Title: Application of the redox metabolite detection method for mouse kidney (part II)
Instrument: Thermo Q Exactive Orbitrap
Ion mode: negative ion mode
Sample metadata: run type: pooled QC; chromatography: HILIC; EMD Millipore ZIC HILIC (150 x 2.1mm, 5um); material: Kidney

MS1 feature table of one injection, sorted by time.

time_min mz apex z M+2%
9.41 298.914 4.9e4 - -
9.41 724.080 4.8e4 - -
9.41 319.078 4.8e4 - -
9.41 297.973 4.6e4 - -
9.43 325.097 5.3e4 - -
9.44 226.996 1.3e5 - -
9.44 222.915 1.3e5 - -
9.44 231.099 1.0e5 - -
9.44 199.000 8.8e4 - -
9.44 250.145 8.5e4 - -
9.44 207.036 6.6e4 - -
9.44 184.968 6.4e4 - -
9.44 269.248 6.0e4 - -
9.44 236.174 5.6e4 - -
9.44 138.941 5.1e4 - -
9.44 160.949 4.7e4 - -
9.46 276.932 5.4e4 - -
9.46 90.971 4.7e5 - -
9.46 128.035 3.5e5 - -
9.46 324.094 3.0e5 - -
9.46 353.054 2.7e5 - -
9.46 188.939 2.1e5 - -
9.46 156.943 2.0e5 - -
9.46 154.947 1.0e5 - -
9.46 206.950 9.9e4 - -
9.46 341.109 8.9e4 1 25
9.46 152.981 7.8e4 - -
9.46 142.999 6.7e4 - -
9.46 246.930 5.7e4 - -
9.46 94.977 4.8e4 - -
9.46 276.992 4.6e4 - -
9.49 122.968 3.0e5 - -
9.49 254.015 2.0e5 - -
9.49 140.978 1.5e5 - -
9.49 228.932 1.4e5 - -
9.49 258.921 1.1e5 - -
9.49 198.954 1.0e5 - -
9.49 238.870 7.4e4 3 -
9.49 204.913 7.1e4 - -
9.49 173.958 6.6e4 - -
9.49 118.927 6.2e4 - -
9.49 140.966 5.7e4 - -
9.49 288.917 5.7e4 - -
9.49 236.005 5.7e4 - -
9.49 162.960 5.4e4 - -
9.49 239.871 5.2e4 - -
9.51 274.950 3.9e5 1 5
9.51 166.054 2.8e5 - -
9.51 241.217 1.9e5 - -
9.51 152.989 1.8e5 - -
9.51 306.985 1.8e5 - -
9.51 339.057 1.4e5 - -
9.51 344.060 1.4e5 - -
9.51 373.039 1.3e5 - -
9.51 256.095 1.2e5 - -
9.51 286.060 1.1e5 - -
9.51 321.046 1.1e5 - -
9.51 316.991 1.1e5 - -
9.51 217.083 1.0e5 - -
9.51 291.953 9.8e4 - -
9.51 358.047 9.1e4 - -
9.51 311.062 8.9e4 - -
9.51 88.988 8.8e4 - -
9.51 503.055 8.5e4 - -
9.51 330.980 6.4e4 - -
9.51 114.936 6.1e4 - -
9.51 213.143 5.6e4 - -
9.51 471.071 5.6e4 - -
9.51 232.925 5.4e4 - -
9.51 229.959 4.9e4 - -
9.51 159.030 4.6e4 - -
9.53 366.042 5.8e4 - -
9.54 155.071 8.6e4 - -
9.54 313.985 7.5e4 - -
9.54 256.939 6.7e4 - -
9.54 223.109 6.0e4 - -
9.54 406.903 6.0e4 - -
9.54 145.123 5.7e4 - -
9.54 322.134 5.5e4 - -
9.54 315.024 4.8e4 - -
9.56 273.992 1.9e5 - -
9.56 88.004 1.6e5 - -
9.56 131.035 1.5e5 - -
9.56 157.087 1.4e5 - -
9.56 307.968 7.9e4 - -
9.56 226.018 7.8e4 - -
9.56 242.873 4.9e4 - -
9.56 315.894 4.6e4 - -
9.59 223.994 8.6e4 - -
9.59 382.101 7.3e4 1 -
9.59 172.142 6.6e4 - -
9.59 143.035 6.3e4 - -
9.61 208.020 4.4e5 - -
9.61 96.977 2.4e5 - -
9.61 241.996 1.0e5 - -
9.61 393.021 6.8e4 - -
9.61 528.081 6.2e4 - -
9.61 234.872 5.9e4 - -
9.61 231.023 5.1e4 - -
9.61 522.062 4.8e4 - -
